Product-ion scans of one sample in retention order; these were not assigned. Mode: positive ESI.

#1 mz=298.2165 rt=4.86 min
Peak,m/z,relative abundance
1,145.0519,2
2,146.0607,2
3,152.1060,1
4,158.0638,1
5,159.0680,33
6,160.0695,3
7,166.0180,1
8,168.0792,2
9,172.0773,21
10,173.0816,4
11,174.0559,3
12,175.0589,1
13,183.0671,4
14,184.0763,28
15,185.0817,22
16,186.0871,6
17,188.0754,1
18,193.9068,1
19,196.0739,2
20,198.0903,5
21,200.1055,1
22,202.0951,1
23,210.0876,5
24,211.1006,5
25,213.2733,1
26,240.1535,1
27,296.2006,8
28,298.2173,100

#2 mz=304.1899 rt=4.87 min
Peak,m/z,relative abundance
1,146.0605,11
2,147.0667,10
3,159.0663,8
4,160.0687,7
5,161.0741,8
6,162.0447,10
7,172.0781,8
8,173.0831,17
9,175.0637,100
10,175.1497,7
11,176.0613,21
12,177.0783,10
13,178.0832,11
14,186.0806,9
15,187.0977,8
16,188.0737,36
17,189.0745,19
18,198.1009,8
19,200.0705,8
20,202.0897,9
21,212.2413,8
22,214.0932,14
23,215.0951,15
24,230.1258,9
25,233.1516,11
26,286.1901,9
27,301.2395,80
28,302.2246,23

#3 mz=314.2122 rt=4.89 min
Peak,m/z,relative abundance
1,146.0601,11
2,147.0624,2
3,158.0612,7
4,159.0685,20
5,160.0726,4
6,162.0544,5
7,172.0770,14
8,173.0793,3
9,174.0547,10
10,175.0643,24
11,176.0702,7
12,177.0764,2
13,183.0682,3
14,184.0749,13
15,185.0813,3
16,186.0836,3
17,188.0737,10
18,189.0732,3
19,198.0940,14
20,199.0922,4
21,200.0999,2
22,202.0874,2
23,212.1070,2
24,216.1032,2
25,240.1422,3
26,296.2026,3
27,312.2287,14
28,314.2119,100

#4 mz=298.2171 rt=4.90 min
Peak,m/z,relative abundance
1,72.8839,1
2,86.8781,1
3,145.0520,2
4,146.0643,1
5,158.0591,2
6,159.0692,36
7,160.0770,2
8,161.0704,1
9,168.0808,6
10,169.0826,1
11,172.0751,22
12,173.0812,3
13,175.0654,2
14,176.0705,1
15,182.0869,1
16,183.0679,2
17,184.0761,27
18,185.0836,18
19,186.0918,5
20,196.0712,2
21,198.0855,5
22,210.0948,2
23,211.1016,1
24,212.1057,1
25,240.1339,1
26,254.3139,1
27,296.1980,4
28,298.2179,100

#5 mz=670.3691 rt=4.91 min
Peak,m/z,relative abundance
1,69.0347,15
2,85.0269,19
3,147.0751,14
4,149.0869,13
5,153.1298,13
6,157.0510,16
7,171.1354,27
8,172.1428,19
9,195.0268,16
10,211.1264,21
11,241.1029,15
12,255.2296,17
13,263.1205,16
14,286.1679,33
15,287.1175,31
16,315.1127,54
17,329.1261,23
18,330.3183,14
19,333.1179,24
20,341.1800,14
21,371.1631,19
22,381.2613,100
23,503.2429,65
24,527.3134,38
25,528.3350,14
26,537.2117,25
27,542.2118,16
28,604.5224,17

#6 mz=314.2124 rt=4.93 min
Peak,m/z,relative abundance
1,146.0620,9
2,147.0664,3
3,158.0638,3
4,159.0679,21
5,160.0721,3
6,162.0550,6
7,172.0753,11
8,173.0825,3
9,174.0568,10
10,175.0647,32
11,176.0685,7
12,183.0700,2
13,184.0748,11
14,185.0833,4
15,186.0831,5
16,188.0701,16
17,189.0727,3
18,198.0935,15
19,200.0757,1
20,201.0863,2
21,202.0873,2
22,210.0956,2
23,212.1051,4
24,213.1123,1
25,214.0916,2
26,226.1225,2
27,312.2266,16
28,314.2127,100

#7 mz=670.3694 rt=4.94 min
Peak,m/z,relative abundance
1,85.0261,11
2,111.0477,14
3,135.1155,9
4,153.1367,8
5,169.0543,7
6,171.0601,15
7,171.1375,20
8,189.1436,11
9,190.0125,7
10,191.0242,8
11,211.1312,23
12,239.0923,11
13,245.1082,10
14,248.0810,7
15,287.1724,8
16,288.1170,8
17,297.1372,9
18,315.1089,28
19,317.1256,7
20,333.1108,13
21,381.2621,100
22,409.1707,24
23,427.0966,8
24,433.2573,11
25,443.1444,9
26,503.2439,23
27,527.3256,40
28,537.2236,14

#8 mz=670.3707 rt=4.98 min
Peak,m/z,relative abundance
1,85.0320,16
2,135.1179,13
3,153.1296,26
4,158.9979,12
5,184.0498,15
6,185.0109,16
7,207.1003,13
8,211.1297,43
9,227.0226,14
10,229.1420,13
11,247.0275,12
12,253.0649,16
13,269.1095,13
14,274.2259,12
15,286.1843,15
16,287.1839,13
17,288.1953,19
18,299.1068,12
19,305.1257,14
20,315.1057,100
21,316.1090,12
22,350.0670,12
23,381.2584,86
24,382.2722,12
25,409.1710,19
26,503.2485,68
27,527.3211,49
28,537.2108,13

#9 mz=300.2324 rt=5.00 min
Peak,m/z,relative abundance
1,145.0515,1
2,159.0684,23
3,160.0729,3
4,168.0830,4
5,172.0771,19
6,173.0803,4
7,184.0760,23
8,185.0819,16
9,186.0900,5
10,198.0940,3
11,298.2169,61
12,300.2330,100

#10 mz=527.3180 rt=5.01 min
Peak,m/z,relative abundance
1,84.0789,10
2,142.0276,6
3,159.0620,6
4,187.0537,11
5,191.0237,7
6,201.0721,11
7,211.1321,62
8,212.1295,17
9,219.1210,9
10,230.1447,6
11,242.1625,7
12,258.1497,11
13,274.1833,8
14,281.1300,6
15,286.1750,7
16,288.1949,6
17,309.1213,7
18,348.0302,13
19,357.1865,95
20,363.2595,6
21,381.2635,50
22,382.2689,27
23,383.2693,6
24,393.1657,6
25,408.0794,8
26,409.1746,7
27,527.3182,100

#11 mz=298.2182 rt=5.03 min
Peak,m/z,relative abundance
1,159.0688,35
2,160.0737,4
3,168.0816,5
4,169.0815,1
5,172.0757,23
6,173.0818,4
7,184.0768,42
8,185.0831,21
9,186.0916,7
10,198.0921,3
11,212.1099,1
12,214.1237,1
13,298.2176,100

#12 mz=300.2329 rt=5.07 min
Peak,m/z,relative abundance
1,120.0489,1
2,145.0521,1
3,158.0592,1
4,159.0680,22
5,160.0761,3
6,168.0813,1
7,169.0828,1
8,172.0776,16
9,173.0808,3
10,174.0582,1
11,175.0612,2
12,184.0751,16
13,185.0836,8
14,186.0847,2
15,198.0931,2
16,200.1050,1
17,228.1385,1
18,298.2180,29
19,300.2323,100

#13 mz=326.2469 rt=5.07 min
Peak,m/z,relative abundance
1,120.0442,2
2,146.0353,5
3,159.0691,27
4,160.0705,13
5,161.0505,2
6,165.1652,2
7,168.0695,2
8,172.0738,32
9,173.0805,8
10,174.0918,5
11,178.0334,2
12,183.0674,7
13,184.0752,24
14,185.0821,9
15,186.0936,3
16,190.0283,3
17,198.0915,30
18,199.0978,5
19,200.1055,5
20,210.0952,3
21,214.1230,2
22,216.0940,2
23,224.1078,3
24,225.1104,2
25,288.1092,2
26,308.2375,2
27,324.2321,41
28,326.2489,100

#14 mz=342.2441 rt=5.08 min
Peak,m/z,relative abundance
1,141.8534,5
2,146.0672,6
3,159.0687,25
4,160.0730,6
5,162.0572,10
6,171.0683,7
7,172.0744,15
8,175.0700,9
9,176.0711,7
10,183.0678,7
11,184.0759,12
12,185.0859,6
13,186.0602,12
14,188.0669,7
15,196.0760,7
16,197.0833,6
17,198.0933,16
18,199.0892,4
19,210.1029,7
20,215.1206,5
21,230.1195,6
22,238.1189,7
23,244.1332,13
24,252.1408,7
25,312.2343,5
26,324.2375,5
27,340.2236,28
28,342.2427,100

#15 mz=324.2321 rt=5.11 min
Peak,m/z,relative abundance
1,127.0410,4
2,128.0488,3
3,145.0566,4
4,146.0290,4
5,159.0715,27
6,160.0776,13
7,165.1655,3
8,168.0828,4
9,170.1005,5
10,172.0741,43
11,173.0812,10
12,174.0806,4
13,183.0607,6
14,184.0741,27
15,185.0829,15
16,186.0909,6
17,190.0304,7
18,195.0719,3
19,196.0703,4
20,198.0915,17
21,199.0960,6
22,210.0887,8
23,211.0921,3
24,214.1247,5
25,224.1178,3
26,238.1337,4
27,256.1578,4
28,324.2337,100

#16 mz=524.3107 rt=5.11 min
Peak,m/z,relative abundance
1,135.1145,14
2,153.1311,37
3,170.9935,22
4,171.1542,18
5,183.1006,30
6,191.0158,13
7,201.0099,13
8,203.0211,24
9,203.0938,16
10,211.1309,94
11,223.0077,14
12,245.1087,27
13,263.1184,24
14,270.7023,19
15,288.2004,15
16,301.1397,14
17,305.1358,26
18,317.1197,19
19,320.1348,17
20,357.1843,100
21,367.3182,16
22,379.2585,17
23,381.2655,84
24,409.1707,18
25,411.1833,21
26,416.2469,24
27,427.2030,14
28,434.2539,17

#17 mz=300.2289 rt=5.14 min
Peak,m/z,relative abundance
1,92.0626,2
2,128.0632,3
3,145.0446,2
4,146.0259,3
5,159.0710,30
6,160.0721,4
7,168.0890,4
8,172.0775,12
9,173.0818,6
10,175.0574,7
11,183.0660,2
12,184.0772,11
13,185.0867,10
14,186.0752,2
15,186.2234,3
16,188.0672,2
17,200.0789,5
18,201.0550,2
19,202.0867,2
20,214.0845,4
21,224.1036,3
22,226.0832,2
23,231.9770,2
24,246.1076,2
25,263.1108,2
26,298.2161,60
27,298.3586,4
28,300.2318,100

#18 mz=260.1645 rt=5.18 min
Peak,m/z,relative abundance
1,131.0736,4
2,144.0480,4
3,146.0640,9
4,147.0624,19
5,159.0623,5
6,162.0587,4
7,175.0611,14
8,176.0666,6
9,184.0758,6
10,186.0611,16
11,188.0663,7
12,189.0780,10
13,198.0918,4
14,199.0709,4
15,200.1155,6
16,201.0724,5
17,214.1305,4
18,217.1632,5
19,258.1447,6
20,260.1645,100

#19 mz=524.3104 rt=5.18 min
Peak,m/z,relative abundance
1,71.0509,8
2,85.0344,12
3,129.0528,12
4,153.1259,12
5,169.0706,8
6,171.1392,38
7,175.0147,12
8,185.0110,14
9,187.0585,9
10,203.0204,10
11,209.0865,10
12,211.1302,100
13,227.0921,20
14,229.1405,9
15,264.1449,11
16,270.1772,10
17,271.1209,10
18,290.1464,10
19,297.1038,11
20,305.1227,11
21,314.2080,12
22,343.1841,8
23,347.1394,10
24,357.1866,66
25,381.2617,95
26,382.2598,8
27,423.2188,8
28,522.3592,8

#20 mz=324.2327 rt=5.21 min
Peak,m/z,relative abundance
1,145.0557,2
2,146.0529,2
3,158.0589,2
4,159.0690,26
5,160.0747,6
6,169.0871,2
7,170.0694,3
8,172.0764,71
9,173.0822,11
10,183.0691,9
11,184.0760,21
12,185.0821,12
13,186.0918,10
14,190.0290,2
15,196.0773,7
16,197.0820,2
17,198.0925,36
18,199.0959,3
19,200.1074,3
20,209.0864,3
21,211.1070,2
22,212.1066,5
23,214.1281,2
24,224.1080,3
25,225.1167,3
26,226.1245,5
27,240.1336,3
28,324.2325,100

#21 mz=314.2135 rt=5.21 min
Peak,m/z,relative abundance
1,107.0475,10
2,146.0602,42
3,147.0701,8
4,153.0597,8
5,158.0607,8
6,159.0704,25
7,162.0555,12
8,172.0699,10
9,174.0562,47
10,175.0590,100
11,176.0677,12
12,179.0259,9
13,184.0759,15
14,185.0686,9
15,186.0597,24
16,188.0717,22
17,189.0745,10
18,201.0850,9
19,208.0829,9
20,226.0824,14
21,227.0874,15
22,228.1086,10
23,245.1039,36
24,246.1067,15
25,260.0583,12
26,263.1161,15
27,264.1137,9
28,312.2028,30

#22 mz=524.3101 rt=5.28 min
Peak,m/z,relative abundance
1,85.0311,8
2,129.0526,9
3,135.1121,15
4,143.0016,16
5,153.1273,41
6,172.1403,10
7,187.0505,11
8,192.0205,8
9,203.0268,11
10,211.1308,92
11,221.1046,10
12,227.1024,16
13,245.1087,12
14,269.0883,8
15,281.1187,9
16,287.1139,8
17,296.1264,8
18,300.0883,9
19,305.1168,9
20,329.1369,12
21,357.1841,100
22,358.2112,8
23,381.2595,72
24,382.2592,9
25,391.2344,9
26,409.1660,11
27,411.2097,8
28,415.2224,14

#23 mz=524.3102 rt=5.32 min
Peak,m/z,relative abundance
1,85.0285,23
2,111.0811,8
3,153.1230,8
4,158.9979,16
5,169.0506,8
6,171.1411,24
7,173.0135,11
8,187.0539,17
9,191.0239,11
10,203.0288,9
11,211.1313,56
12,229.1373,12
13,245.1047,16
14,263.0415,27
15,269.0990,10
16,287.1108,12
17,290.1463,13
18,304.2769,8
19,305.1255,23
20,315.1351,8
21,317.1297,10
22,331.1388,9
23,333.1389,8
24,357.1856,100
25,373.1472,9
26,381.2627,98
27,397.2222,9
28,410.1767,10

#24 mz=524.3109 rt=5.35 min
Peak,m/z,relative abundance
1,101.0600,13
2,116.0872,11
3,117.0714,9
4,130.0976,9
5,153.1288,44
6,154.1330,23
7,167.0790,8
8,169.0511,13
9,187.0598,14
10,203.1021,8
11,211.1290,64
12,245.1057,14
13,263.0479,11
14,268.1692,10
15,272.1609,9
16,274.1308,9
17,287.1142,14
18,291.1243,8
19,319.1500,13
20,323.1285,16
21,357.1913,60
22,381.2609,100
23,397.2083,12
24,409.1822,14
25,411.2054,10
26,433.2409,9
27,494.1956,8
28,509.3587,9

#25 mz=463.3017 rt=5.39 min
Peak,m/z,relative abundance
1,127.0407,5
2,169.1122,6
3,181.0874,6
4,286.1757,7
5,287.2334,7
6,434.2129,6
7,440.3576,10
8,463.3001,100

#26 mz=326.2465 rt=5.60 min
Peak,m/z,relative abundance
1,101.0217,7
2,105.0000,6
3,119.0592,5
4,146.0286,6
5,159.0690,13
6,168.0777,5
7,172.0725,27
8,173.0808,6
9,174.0746,6
10,177.1548,6
11,178.0297,4
12,181.0531,5
13,182.0579,5
14,184.0739,27
15,185.0827,24
16,186.0845,7
17,191.0506,4
18,192.0474,4
19,198.0897,14
20,199.0946,6
21,201.0726,5
22,203.0932,8
23,219.1310,6
24,221.1169,10
25,235.1082,5
26,255.1074,5
27,272.0666,6
28,326.2481,100

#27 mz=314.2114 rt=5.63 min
Peak,m/z,relative abundance
1,109.1016,22
2,147.0747,25
3,172.0903,16
4,174.0548,54
5,175.0613,100
6,186.0529,38
7,188.0706,33
8,189.0733,15
9,214.1212,17
10,226.0921,18
11,227.0900,16
12,242.1629,16
13,258.2321,14
14,269.0782,17
15,312.1967,13

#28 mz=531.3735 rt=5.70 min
Peak,m/z,relative abundance
1,69.0718,10
2,71.0563,8
3,81.0733,22
4,83.0886,7
5,95.0859,9
6,97.0672,17
7,107.0872,9
8,119.9092,9
9,123.1201,14
10,127.0694,9
11,135.1204,14
12,136.1201,7
13,137.1360,16
14,153.1250,66
15,154.1291,13
16,155.1201,10
17,161.1340,8
18,163.1503,65
19,171.1352,66
20,172.1429,18
21,179.1444,22
22,181.1579,100
23,197.1564,8
24,199.1628,26
25,270.1835,11
26,351.2849,10
27,427.2677,9
28,443.9900,7

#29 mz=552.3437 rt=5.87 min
Peak,m/z,relative abundance
1,121.0984,7
2,153.1295,31
3,159.0782,10
4,169.0446,18
5,171.1405,10
6,177.0054,8
7,179.0173,10
8,187.0538,17
9,203.0202,9
10,211.1340,71
11,222.1034,8
12,237.0322,8
13,239.1587,25
14,245.0278,14
15,263.0477,12
16,270.1036,8
17,270.1832,11
18,283.2604,14
19,285.2055,8
20,286.6822,8
21,301.9353,8
22,306.1290,9
23,357.1869,98
24,359.1772,9
25,365.2427,9
26,385.2130,16
27,409.2914,100
28,426.2530,9

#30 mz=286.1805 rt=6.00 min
Peak,m/z,relative abundance
1,132.0388,16
2,146.0640,14
3,159.0728,31
4,160.0447,11
5,162.0507,12
6,172.0736,20
7,174.0533,26
8,175.0634,74
9,176.0712,26
10,184.0791,20
11,185.0845,8
12,186.0551,100
13,187.0618,39
14,188.0685,71
15,189.0734,8
16,199.0689,18
17,200.0735,10
18,201.0780,11
19,202.0829,22
20,216.0990,18
21,238.0839,8
22,244.1411,8
23,259.0216,9
24,284.1414,12

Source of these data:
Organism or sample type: Pseudomonas aeruginosa
MS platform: microTOF LC
Strain: PA14
Extract: ethyl acetate/methanol
Genotype: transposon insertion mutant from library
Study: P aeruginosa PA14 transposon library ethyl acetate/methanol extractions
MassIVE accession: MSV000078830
